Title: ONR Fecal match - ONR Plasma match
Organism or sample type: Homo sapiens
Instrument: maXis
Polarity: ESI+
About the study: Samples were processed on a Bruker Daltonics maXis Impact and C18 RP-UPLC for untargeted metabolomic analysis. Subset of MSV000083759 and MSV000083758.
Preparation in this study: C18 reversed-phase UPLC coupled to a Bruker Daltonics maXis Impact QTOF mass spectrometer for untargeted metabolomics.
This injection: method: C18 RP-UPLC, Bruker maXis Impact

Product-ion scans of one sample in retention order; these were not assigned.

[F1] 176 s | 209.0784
m_z:71.0496 y:81
m_z:81.0446 y:175
m_z:82.0518 y:272
m_z:84.9601 y:98
m_z:91.0552 y:108
m_z:93.0707 y:42
m_z:95.0596 y:242
m_z:99.0450 y:73
m_z:106.0391 y:46
m_z:121.0966 y:46
m_z:122.0858 y:56
m_z:123.0463 y:75
m_z:123.0899 y:92
m_z:137.0566 y:43
m_z:149.0575 y:98
m_z:165.0964 y:45
m_z:165.1389 y:845
m_z:166.0262 y:49
m_z:166.1419 y:85
m_z:175.1215 y:47
m_z:193.1342 y:1000
m_z:209.0790 y:45

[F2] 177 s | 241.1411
m_z:91.0544 y:69
m_z:93.0688 y:105
m_z:95.0499 y:54
m_z:107.0505 y:49
m_z:107.0854 y:46
m_z:110.0713 y:46
m_z:111.0761 y:84
m_z:121.0705 y:71
m_z:125.0595 y:65
m_z:131.0849 y:48
m_z:135.0804 y:49
m_z:137.0956 y:54
m_z:149.0579 y:68
m_z:149.0945 y:48
m_z:150.0668 y:45
m_z:151.0741 y:55
m_z:154.0612 y:47
m_z:181.0502 y:328
m_z:195.1066 y:50
m_z:201.0428 y:56
m_z:239.1243 y:50
m_z:241.1412 y:1000

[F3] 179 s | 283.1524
m_z:109.0654 y:37
m_z:149.0932 y:33
m_z:153.0534 y:30
m_z:167.0684 y:34
m_z:177.1355 y:64
m_z:180.9958 y:28
m_z:181.0512 y:46
m_z:183.0299 y:28
m_z:187.1103 y:33
m_z:193.1319 y:32
m_z:195.0912 y:30
m_z:199.0087 y:36
m_z:201.0419 y:72
m_z:219.0547 y:45
m_z:219.1537 y:47
m_z:223.0081 y:37
m_z:237.1615 y:48
m_z:249.1588 y:110
m_z:265.1454 y:197
m_z:267.1568 y:79
m_z:281.1364 y:158
m_z:283.1516 y:1000

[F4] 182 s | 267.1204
m_z:93.0680 y:50
m_z:98.9770 y:86
m_z:110.9747 y:75
m_z:120.0808 y:69
m_z:123.0834 y:53
m_z:125.0630 y:50
m_z:128.9855 y:54
m_z:135.0922 y:46
m_z:141.0539 y:64
m_z:149.1105 y:46
m_z:153.0501 y:55
m_z:154.0668 y:72
m_z:166.0837 y:47
m_z:167.0720 y:86
m_z:170.9971 y:50
m_z:181.0551 y:46
m_z:181.0854 y:71
m_z:185.0734 y:54
m_z:191.0681 y:76
m_z:206.1539 y:69
m_z:249.1526 y:51
m_z:267.1205 y:1000

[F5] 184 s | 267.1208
m_z:77.0387 y:55
m_z:91.0555 y:54
m_z:107.0844 y:55
m_z:119.0484 y:47
m_z:120.0812 y:55
m_z:125.0583 y:89
m_z:143.0874 y:68
m_z:145.1011 y:51
m_z:148.9919 y:48
m_z:149.0581 y:60
m_z:149.0952 y:73
m_z:171.1177 y:47
m_z:181.0503 y:83
m_z:189.1294 y:49
m_z:193.0909 y:49
m_z:221.0090 y:50
m_z:245.0643 y:49
m_z:249.1534 y:50
m_z:250.1122 y:61
m_z:265.1053 y:110
m_z:265.1385 y:115
m_z:267.1212 y:1000

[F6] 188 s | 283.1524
m_z:149.0599 y:113
m_z:154.0630 y:148
m_z:161.0601 y:142
m_z:166.0623 y:154
m_z:169.0494 y:137
m_z:177.0533 y:171
m_z:178.0629 y:129
m_z:185.0809 y:116
m_z:189.0557 y:110
m_z:191.0334 y:118
m_z:191.0687 y:278
m_z:192.0791 y:127
m_z:193.0494 y:128
m_z:204.0785 y:236
m_z:205.0510 y:293
m_z:207.0645 y:112
m_z:219.0662 y:307
m_z:220.0731 y:122
m_z:221.0810 y:145
m_z:265.1496 y:323
m_z:281.1362 y:293
m_z:283.1519 y:1000

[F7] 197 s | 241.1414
m_z:83.0374 y:53
m_z:83.0490 y:58
m_z:93.0689 y:58
m_z:95.0503 y:59
m_z:99.0436 y:101
m_z:109.0642 y:73
m_z:111.0318 y:120
m_z:111.0823 y:56
m_z:121.0652 y:103
m_z:126.0547 y:1000
m_z:127.0584 y:106
m_z:135.0819 y:80
m_z:142.0876 y:75
m_z:145.1006 y:57
m_z:147.0800 y:49
m_z:149.0967 y:54
m_z:151.0400 y:64
m_z:169.0767 y:59
m_z:181.0539 y:68
m_z:215.0577 y:48
m_z:239.1276 y:53
m_z:241.1405 y:992

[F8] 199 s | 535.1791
m_z:149.0988 y:42
m_z:151.0375 y:37
m_z:167.0704 y:38
m_z:181.0509 y:37
m_z:207.1390 y:42
m_z:267.1196 y:46
m_z:277.1050 y:347
m_z:278.1104 y:40
m_z:279.1207 y:326
m_z:281.1369 y:398
m_z:282.1399 y:46
m_z:283.1161 y:460
m_z:283.1521 y:297
m_z:293.1391 y:45
m_z:299.0821 y:40
m_z:307.1232 y:45
m_z:325.1534 y:53
m_z:341.1255 y:37
m_z:406.1739 y:54
m_z:425.1498 y:54
m_z:520.1525 y:38
m_z:535.1782 y:1000

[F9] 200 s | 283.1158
m_z:99.0443 y:27
m_z:111.0808 y:23
m_z:119.0862 y:27
m_z:121.0662 y:47
m_z:123.0811 y:32
m_z:125.0597 y:23
m_z:126.0529 y:42
m_z:128.0708 y:51
m_z:142.0854 y:22
m_z:144.0654 y:139
m_z:149.0966 y:34
m_z:172.0605 y:334
m_z:177.1404 y:81
m_z:191.1058 y:24
m_z:207.1027 y:26
m_z:209.1159 y:24
m_z:219.1465 y:22
m_z:247.1422 y:82
m_z:265.1424 y:675
m_z:266.1449 y:66
m_z:281.1357 y:365
m_z:283.1158 y:1000

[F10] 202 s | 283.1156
m_z:95.0493 y:23
m_z:95.0849 y:22
m_z:97.0638 y:38
m_z:98.0598 y:27
m_z:99.0424 y:22
m_z:105.0703 y:22
m_z:109.0646 y:34
m_z:121.0651 y:32
m_z:123.0440 y:22
m_z:125.0592 y:24
m_z:144.0644 y:72
m_z:149.0970 y:24
m_z:161.0948 y:26
m_z:165.0885 y:34
m_z:172.0610 y:126
m_z:173.0952 y:20
m_z:207.0987 y:30
m_z:247.1436 y:24
m_z:265.1413 y:1000
m_z:266.1456 y:91
m_z:281.1366 y:335
m_z:283.1156 y:611

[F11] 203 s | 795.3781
m_z:207.1415 y:35
m_z:283.1558 y:34
m_z:303.0835 y:27
m_z:343.1301 y:119
m_z:407.1267 y:36
m_z:407.1639 y:31
m_z:409.1122 y:70
m_z:409.1827 y:1000
m_z:410.1849 y:210
m_z:411.1988 y:597
m_z:412.2029 y:123
m_z:413.2113 y:35
m_z:425.1494 y:27
m_z:461.1393 y:27
m_z:483.1188 y:34
m_z:491.1511 y:30
m_z:527.1737 y:79
m_z:535.2039 y:44
m_z:579.1716 y:28

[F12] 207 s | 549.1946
m_z:189.0524 y:136
m_z:251.1264 y:89
m_z:265.1036 y:54
m_z:265.1463 y:61
m_z:267.1556 y:101
m_z:279.1149 y:60
m_z:281.1346 y:170
m_z:283.1525 y:241
m_z:287.0786 y:51
m_z:291.1201 y:67
m_z:293.1356 y:76
m_z:307.1145 y:151
m_z:307.1507 y:82
m_z:309.1286 y:76
m_z:321.1294 y:84
m_z:323.1463 y:381
m_z:324.1502 y:76
m_z:352.1125 y:99
m_z:353.1174 y:45
m_z:387.1419 y:352
m_z:388.1403 y:53
m_z:549.1929 y:1000

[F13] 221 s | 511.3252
m_z:151.0387 y:28
m_z:181.0502 y:63
m_z:227.1258 y:159
m_z:249.1120 y:40
m_z:265.1412 y:185
m_z:266.1484 y:25
m_z:267.1242 y:62
m_z:267.1573 y:1000
m_z:268.1614 y:170
m_z:277.1075 y:27
m_z:283.1519 y:53
m_z:289.1399 y:29
m_z:305.0997 y:24
m_z:305.1342 y:66
m_z:307.1160 y:167
m_z:307.1519 y:547
m_z:308.1557 y:104
m_z:309.1304 y:81
m_z:309.1668 y:100
m_z:311.1469 y:68
m_z:508.1824 y:28
m_z:509.2003 y:36

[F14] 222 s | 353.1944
m_z:98.9754 y:59
m_z:107.0499 y:21
m_z:135.0795 y:20
m_z:146.0600 y:25
m_z:149.0962 y:16
m_z:158.9971 y:44
m_z:159.0792 y:19
m_z:167.0701 y:106
m_z:181.0863 y:21
m_z:187.0760 y:23
m_z:188.0835 y:16
m_z:192.0642 y:24
m_z:193.0865 y:24
m_z:205.0836 y:23
m_z:219.1004 y:26
m_z:220.1068 y:34
m_z:249.1141 y:36
m_z:335.1486 y:24
m_z:335.1837 y:34
m_z:351.1428 y:52
m_z:351.1786 y:148
m_z:353.1942 y:1000

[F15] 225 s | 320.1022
m_z:96.0806 y:32
m_z:98.9760 y:22
m_z:124.0757 y:214
m_z:136.0762 y:376
m_z:138.0909 y:31
m_z:164.0709 y:1000
m_z:165.0754 y:45
m_z:167.0697 y:21
m_z:182.0808 y:69
m_z:305.1382 y:32

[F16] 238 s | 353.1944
m_z:81.0692 y:23
m_z:119.0877 y:21
m_z:123.0825 y:32
m_z:134.0590 y:45
m_z:135.0803 y:23
m_z:149.0954 y:25
m_z:152.0710 y:69
m_z:159.0794 y:22
m_z:181.0492 y:36
m_z:181.0944 y:29
m_z:194.0829 y:83
m_z:212.0920 y:32
m_z:251.1271 y:26
m_z:260.1675 y:35
m_z:301.1313 y:24
m_z:333.1699 y:38
m_z:335.1838 y:22
m_z:335.2326 y:22
m_z:351.1421 y:61
m_z:351.1786 y:487
m_z:351.2162 y:134
m_z:353.1942 y:1000

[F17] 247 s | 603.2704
m_z:227.0601 y:262
m_z:228.0635 y:28
m_z:245.0705 y:381
m_z:246.0743 y:38
m_z:263.0812 y:391
m_z:264.0848 y:42
m_z:281.0920 y:22
m_z:415.1652 y:1000
m_z:416.1687 y:218
m_z:417.1706 y:38
m_z:433.1762 y:40

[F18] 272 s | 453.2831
m_z:125.0954 y:12
m_z:165.0908 y:8
m_z:225.1133 y:8
m_z:249.1453 y:20
m_z:251.1264 y:14
m_z:295.1538 y:9
m_z:335.1460 y:14
m_z:335.1873 y:9
m_z:337.1606 y:12
m_z:351.1775 y:8
m_z:377.1425 y:11
m_z:393.1900 y:8
m_z:393.2254 y:9
m_z:433.2237 y:23
m_z:433.2549 y:18
m_z:434.2541 y:9
m_z:435.2714 y:31
m_z:436.2772 y:14
m_z:450.2497 y:21
m_z:451.2340 y:351
m_z:451.2648 y:362
m_z:453.2834 y:1000

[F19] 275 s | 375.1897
m_z:107.0853 y:69
m_z:109.0643 y:91
m_z:111.0803 y:63
m_z:119.0843 y:61
m_z:123.0450 y:64
m_z:137.0591 y:107
m_z:145.1021 y:70
m_z:148.0740 y:74
m_z:149.0964 y:81
m_z:163.1157 y:91
m_z:171.1062 y:70
m_z:204.0637 y:909
m_z:205.0682 y:79
m_z:251.0701 y:92
m_z:252.0772 y:67
m_z:263.1272 y:206
m_z:295.0967 y:61
m_z:305.1353 y:65
m_z:321.1695 y:68
m_z:373.1315 y:119
m_z:373.1758 y:109
m_z:375.1874 y:1000

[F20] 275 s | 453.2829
m_z:153.0925 y:13
m_z:193.1327 y:31
m_z:204.0434 y:18
m_z:237.1103 y:201
m_z:238.1138 y:28
m_z:241.0752 y:25
m_z:249.1478 y:39
m_z:251.1298 y:19
m_z:259.0856 y:40
m_z:267.1596 y:23
m_z:277.0989 y:41
m_z:335.1479 y:29
m_z:433.2217 y:31
m_z:433.2570 y:49
m_z:435.2717 y:45
m_z:437.2720 y:13
m_z:450.2218 y:21
m_z:450.2562 y:41
m_z:451.2336 y:418
m_z:451.2668 y:611
m_z:453.2833 y:1000

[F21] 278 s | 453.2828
m_z:193.1338 y:43
m_z:194.1366 y:14
m_z:235.0979 y:16
m_z:251.1259 y:15
m_z:285.1823 y:20
m_z:335.1482 y:33
m_z:433.2259 y:30
m_z:433.2560 y:59
m_z:435.2734 y:77
m_z:436.2713 y:17
m_z:450.2221 y:26
m_z:450.2531 y:29
m_z:451.2356 y:403
m_z:451.2665 y:671
m_z:453.2838 y:1000

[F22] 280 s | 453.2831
m_z:193.1322 y:13
m_z:235.0942 y:13
m_z:335.1471 y:33
m_z:393.2290 y:13
m_z:433.2566 y:67
m_z:434.2611 y:12
m_z:435.2745 y:80
m_z:436.2758 y:22
m_z:450.2567 y:40
m_z:451.2347 y:374
m_z:451.2677 y:615
m_z:453.2834 y:1000

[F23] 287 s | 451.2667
m_z:123.0815 y:29
m_z:125.0971 y:23
m_z:151.0752 y:21
m_z:171.1007 y:22
m_z:191.1047 y:24
m_z:249.1470 y:22
m_z:251.1266 y:29
m_z:265.1416 y:20
m_z:309.1343 y:28
m_z:333.1664 y:18
m_z:335.1459 y:49
m_z:335.1850 y:85
m_z:393.2232 y:39
m_z:431.2116 y:27
m_z:431.2431 y:24
m_z:433.2579 y:91
m_z:434.2613 y:18
m_z:435.2725 y:73
m_z:448.2407 y:20
m_z:449.2205 y:202
m_z:449.2523 y:457
m_z:451.2673 y:1000

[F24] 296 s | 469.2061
m_z:107.0868 y:44
m_z:133.1016 y:59
m_z:141.0680 y:45
m_z:165.0892 y:55
m_z:167.0714 y:60
m_z:209.1169 y:80
m_z:237.1123 y:51
m_z:251.1281 y:194
m_z:265.1428 y:74
m_z:267.1228 y:57
m_z:285.1382 y:60
m_z:287.1412 y:51
m_z:325.1642 y:51
m_z:351.1794 y:100
m_z:367.2089 y:54
m_z:409.2227 y:90
m_z:425.2152 y:70
m_z:449.2529 y:162
m_z:450.2535 y:59
m_z:466.2511 y:178
m_z:467.2618 y:1000
m_z:469.2063 y:225

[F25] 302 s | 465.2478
m_z:123.0817 y:88
m_z:124.0850 y:91
m_z:133.1025 y:84
m_z:165.0915 y:61
m_z:174.0548 y:213
m_z:204.0426 y:85
m_z:207.1000 y:66
m_z:251.1268 y:282
m_z:265.1437 y:113
m_z:293.1352 y:94
m_z:307.0866 y:94
m_z:309.1678 y:68
m_z:339.1366 y:60
m_z:349.1668 y:111
m_z:349.1992 y:74
m_z:351.1816 y:107
m_z:407.2052 y:69
m_z:447.2412 y:68
m_z:449.2499 y:126
m_z:462.2564 y:93
m_z:463.2671 y:1000
m_z:465.2480 y:737

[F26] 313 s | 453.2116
m_z:209.0793 y:56
m_z:235.0950 y:18
m_z:245.0725 y:15
m_z:251.1265 y:76
m_z:265.1073 y:16
m_z:291.1581 y:30
m_z:293.1372 y:15
m_z:309.1686 y:95
m_z:310.1740 y:14
m_z:335.1852 y:51
m_z:393.2284 y:16
m_z:433.2581 y:66
m_z:434.2622 y:15
m_z:450.2556 y:41
m_z:451.2685 y:612
m_z:453.2115 y:1000

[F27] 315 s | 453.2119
m_z:165.0909 y:20
m_z:235.0945 y:37
m_z:251.1266 y:92
m_z:291.1597 y:32
m_z:293.1359 y:22
m_z:309.1685 y:81
m_z:335.1840 y:103
m_z:393.2272 y:40
m_z:433.2577 y:108
m_z:434.2587 y:34
m_z:450.2543 y:78
m_z:451.2689 y:1000
m_z:453.2115 y:240

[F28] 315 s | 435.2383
m_z:125.0961 y:26
m_z:235.0955 y:25
m_z:249.1475 y:18
m_z:291.1953 y:54
m_z:293.1363 y:42
m_z:319.1533 y:184
m_z:320.1566 y:38
m_z:321.1658 y:15
m_z:335.1810 y:22
m_z:347.2181 y:22
m_z:361.1635 y:33
m_z:377.1948 y:35
m_z:377.2313 y:16
m_z:389.2365 y:16
m_z:417.2631 y:174
m_z:418.2695 y:43
m_z:419.2502 y:15
m_z:419.2703 y:20
m_z:432.2405 y:17
m_z:433.2208 y:269
m_z:433.2579 y:356
m_z:435.2393 y:1000

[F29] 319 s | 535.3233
m_z:207.1000 y:24
m_z:251.1247 y:23
m_z:309.1646 y:24
m_z:335.1473 y:27
m_z:335.1813 y:38
m_z:351.2189 y:26
m_z:377.1967 y:33
m_z:379.2081 y:23
m_z:393.2275 y:28
m_z:417.2292 y:34
m_z:419.2103 y:69
m_z:419.2405 y:77
m_z:420.2446 y:34
m_z:475.2632 y:27
m_z:477.2450 y:33
m_z:477.2801 y:30
m_z:517.3184 y:42
m_z:518.3212 y:25
m_z:519.3308 y:31
m_z:532.2903 y:26
m_z:533.3069 y:396
m_z:535.3244 y:1000

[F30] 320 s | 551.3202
m_z:184.0752 y:111
m_z:207.1006 y:57
m_z:225.1093 y:48
m_z:249.1480 y:57
m_z:251.1278 y:88
m_z:265.1417 y:64
m_z:309.1693 y:74
m_z:333.1713 y:70
m_z:335.1502 y:61
m_z:335.1851 y:136
m_z:349.2008 y:61
m_z:393.2271 y:57
m_z:433.2217 y:62
m_z:435.2353 y:149
m_z:436.2441 y:52
m_z:493.2776 y:59
m_z:533.3147 y:52
m_z:548.2975 y:93
m_z:548.3640 y:73
m_z:549.3050 y:873
m_z:549.3966 y:386
m_z:551.3210 y:1000
